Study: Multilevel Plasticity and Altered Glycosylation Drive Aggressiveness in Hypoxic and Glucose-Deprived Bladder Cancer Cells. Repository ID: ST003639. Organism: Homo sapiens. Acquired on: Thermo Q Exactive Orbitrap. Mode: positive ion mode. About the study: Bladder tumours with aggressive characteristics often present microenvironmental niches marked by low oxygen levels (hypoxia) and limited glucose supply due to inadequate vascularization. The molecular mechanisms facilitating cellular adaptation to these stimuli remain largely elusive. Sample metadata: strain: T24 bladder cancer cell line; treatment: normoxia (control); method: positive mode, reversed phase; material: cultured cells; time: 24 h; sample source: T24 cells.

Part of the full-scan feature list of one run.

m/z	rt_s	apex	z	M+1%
113.931	236	1.7e5	-	-
299.923	236	1.3e5	-	-
200.165	236	1.2e5	-	-
269.921	236	1.1e5	-	-
202.216	236	1.0e5	-	-
129.127	236	7.7e4	-	-
233.967	236	6.7e4	-	-
193.930	236	6.5e4	-	-
302.914	236	6.1e4	-	-
98.486	236	5.9e4	-	-
104.009	236	5.5e4	-	-
215.993	237	1.8e5	-	-
290.269	237	1.7e5	-	-
143.045	237	9.3e4	-	-
141.127	237	7.8e4	-	-
222.961	237	6.8e4	-	-
216.196	238	2.9e5	-	-
144.024	238	2.2e5	-	-
258.065	238	9.2e4	-	-
183.138	238	8.0e4	-	-
222.146	238	7.4e4	-	-
181.159	238	7.4e4	-	-
218.984	238	6.5e4	-	-
125.991	238	6.5e4	-	-
143.035	238	6.5e4	-	-
192.976	238	5.2e4	-	-
183.986	240	1.6e5	-	-
154.939	240	1.3e5	-	-
71.941	240	5.4e4	-	-
113.960	241	1.5e5	-	-
218.139	241	1.2e5	-	-
201.112	241	1.1e5	-	-
156.994	241	7.2e4	-	-
199.180	241	6.8e4	-	-
211.169	241	6.0e4	-	-
102.064	241	5.8e4	-	-
154.985	242	1.0e5	-	-
215.530	243	2.9e5	-	-
141.091	243	2.1e5	-	-
113.096	243	1.3e5	-	-
207.543	243	1.3e5	-	-
91.055	243	6.6e4	-	-
122.068	243	6.1e4	-	-
90.009	245	3.0e5	-	-
176.071	245	2.5e5	-	-
135.117	245	1.5e5	-	-
228.057	245	1.5e5	-	-
153.055	245	8.0e4	-	-
99.513	245	7.8e4	-	-
219.113	245	7.0e4	-	-
98.539	245	5.9e4	-	-
125.982	245	5.6e4	-	-
135.980	246	1.6e5	-	-
119.049	246	1.6e5	-	-
204.102	247	1.5e5	-	-
178.946	247	9.5e4	-	-
150.951	247	9.0e4	-	-
109.011	247	7.2e4	-	-
189.110	247	6.5e4	-	-
253.063	248	2.2e5	-	-
255.044	248	5.9e4	-	-
204.138	250	2.0e5	-	-
326.920	250	1.1e5	-	-
246.222	250	7.0e4	-	-
169.046	250	6.6e4	-	-
138.063	251	7.5e4	-	-
309.948	251	6.2e4	-	-
90.009	252	2.5e5	-	-
83.537	252	1.8e5	-	-
130.977	252	1.4e5	-	-
155.041	252	1.3e5	-	-
110.060	252	1.0e5	-	-
144.037	252	1.0e5	-	-
98.516	252	9.9e4	-	-
84.012	252	9.6e4	-	-
143.085	252	8.9e4	-	-
109.076	252	6.8e4	-	-
183.051	252	6.6e4	-	-
379.084	252	6.2e4	-	-
103.095	252	5.5e4	-	-
97.534	253	7.2e4	-	-
200.083	253	7.1e4	-	-
168.980	253	7.1e4	-	-
160.987	253	6.0e4	-	-
157.974	253	5.8e4	-	-
161.050	255	1.8e5	-	-
154.996	255	1.5e5	-	-
83.086	255	7.7e4	-	-
107.071	255	6.2e4	-	-
331.896	255	5.7e4	-	-
113.997	256	1.4e5	-	-
154.984	256	1.4e5	-	-
155.043	256	1.2e5	-	-
213.983	256	8.5e4	-	-
183.138	256	6.9e4	-	-
151.112	257	3.3e5	-	-
610.183	257	7.9e4	-	-
215.125	257	7.2e4	-	-
110.016	257	6.9e4	-	-
115.958	257	6.4e4	-	-
158.986	257	6.2e4	-	-
133.101	258	3.3e5	-	-
191.104	258	9.4e4	-	-
124.076	258	6.8e4	-	-
206.118	258	6.4e4	-	-
149.117	258	6.1e4	-	-
129.054	258	5.9e4	-	-
165.983	260	2.0e5	-	-
155.987	260	1.4e5	-	-
108.045	260	1.1e5	-	-
153.998	260	6.9e4	-	-
130.043	260	6.6e4	-	-
94.066	261	3.1e5	-	-
90.009	261	2.7e5	-	-
285.167	261	1.3e5	-	-
272.920	261	9.4e4	-	-
528.498	261	8.6e4	-	-
190.123	261	8.0e4	-	-
281.094	261	7.7e4	-	-
198.185	262	1.9e5	-	-
162.086	262	1.7e5	-	-
180.175	262	1.5e5	-	-
208.169	262	1.4e5	-	-
113.960	262	1.3e5	-	-
181.159	262	9.7e4	-	-
163.148	262	9.1e4	-	-
498.460	262	7.9e4	-	-
126.005	262	7.5e4	-	-
146.039	262	6.9e4	-	-
339.136	263	3.1e5	-	-
266.172	263	2.5e5	-	-
323.164	263	2.0e5	-	-
182.599	263	1.5e5	-	-
447.347	263	8.1e4	-	-
227.164	263	7.7e4	-	-
166.023	263	7.6e4	-	-
155.000	263	6.9e4	-	-
90.009	265	2.4e5	-	-
74.531	265	8.0e4	-	-
170.154	265	6.8e4	-	-
195.994	266	1.6e5	-	-
268.063	266	1.3e5	-	-
136.004	266	1.2e5	-	-
102.533	266	1.2e5	-	-
156.138	266	9.4e4	-	-
101.985	266	9.2e4	-	-
175.112	266	6.4e4	-	-
131.086	266	6.2e4	-	-
170.985	267	2.0e5	-	-
252.091	267	9.5e4	-	-
108.001	267	9.4e4	-	-
289.927	267	7.1e4	-	-
143.045	267	6.9e4	-	-
172.977	267	6.6e4	-	-
114.059	267	6.1e4	-	-
185.116	267	5.7e4	-	-
113.951	269	9.3e4	-	-
105.034	269	6.9e4	-	-
225.109	269	6.7e4	-	-
80.025	269	6.7e4	-	-
159.117	269	6.5e4	-	-
91.028	270	3.3e5	-	-
136.038	270	1.1e5	-	-
98.515	270	9.7e4	-	-
298.074	270	8.1e4	-	-
182.919	270	6.8e4	-	-
115.968	270	6.0e4	-	-
98.487	270	5.8e4	-	-
110.016	270	5.5e4	-	-
153.011	271	1.1e5	-	-
83.039	271	1.1e5	-	-
190.126	271	1.1e5	-	-
162.974	271	1.0e5	-	-
137.000	271	9.2e4	-	-
249.939	271	8.2e4	-	-
195.138	272	2.5e5	-	-
236.162	272	1.2e5	-	-
230.175	272	9.4e4	-	-
298.925	272	8.5e4	-	-
122.068	272	6.4e4	-	-
213.149	274	9.2e4	-	-
192.175	274	9.0e4	-	-
190.159	274	8.6e4	-	-
155.001	274	6.7e4	-	-
445.120	274	6.0e4	-	-
140.002	275	2.6e5	-	-
113.960	275	1.3e5	-	-
258.897	275	1.0e5	-	-
83.050	275	7.2e4	-	-
295.968	275	6.7e4	-	-
169.122	276	3.4e5	-	-
277.128	276	2.3e5	-	-
214.180	276	2.0e5	-	-
299.110	276	1.3e5	-	-
154.984	276	1.3e5	-	-
170.154	276	1.2e5	-	-
116.002	276	1.2e5	-	-
203.091	276	1.1e5	-	-
154.985	276	1.0e5	-	-
179.143	276	6.7e4	-	-
